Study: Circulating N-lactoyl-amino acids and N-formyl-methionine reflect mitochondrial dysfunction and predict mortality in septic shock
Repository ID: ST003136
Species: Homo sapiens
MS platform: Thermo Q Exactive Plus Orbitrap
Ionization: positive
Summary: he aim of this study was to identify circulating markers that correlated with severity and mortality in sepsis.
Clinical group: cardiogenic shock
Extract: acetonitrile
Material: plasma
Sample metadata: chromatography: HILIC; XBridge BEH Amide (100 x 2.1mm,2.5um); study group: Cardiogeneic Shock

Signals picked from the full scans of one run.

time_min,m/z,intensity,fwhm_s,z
4.16,490.286,1.9e5,5,-
4.16,474.055,1.9e5,3,-
4.16,214.143,1.5e5,10,-
4.16,149.019,1.2e5,5,-
4.16,113.082,1.2e5,8,-
4.16,257.155,1.2e5,5,-
4.16,88.087,1.1e5,7,-
4.16,646.415,9.8e4,8,-
4.16,651.371,6.9e4,5,-
4.18,591.318,9.1e5,7,1
4.18,173.092,3.8e5,7,-
4.18,397.111,2.2e5,8,-
4.18,326.146,1.5e5,9,-
4.18,203.139,1.5e5,5,-
4.18,133.098,1.1e5,8,-
4.18,693.362,1.0e5,8,-
4.18,182.081,9.2e4,9,-
4.18,286.144,8.6e4,9,-
4.20,122.081,1.1e6,7,1
4.20,246.108,6.6e5,6,-
4.20,446.260,3.9e5,5,-
4.20,223.021,1.8e5,7,-
4.20,325.151,1.7e5,5,-
4.20,287.160,1.5e5,5,-
4.20,356.071,1.2e5,4,-
4.20,204.042,1.0e5,7,-
4.20,256.097,7.9e4,6,-
4.20,455.070,7.1e4,6,-
4.20,720.300,5.9e4,6,-
4.20,123.055,3.7e4,25,-
4.22,402.233,5.3e5,5,1
4.22,132.154,4.1e5,7,-
4.22,173.129,2.1e5,8,-
4.22,268.009,1.1e5,8,-
4.22,288.123,9.1e4,8,-
4.22,655.297,6.0e4,12,-
4.22,698.318,5.8e4,6,-
4.22,131.278,5.6e4,8,-
4.22,153.066,5.5e4,24,-
4.22,266.985,5.4e4,5,-
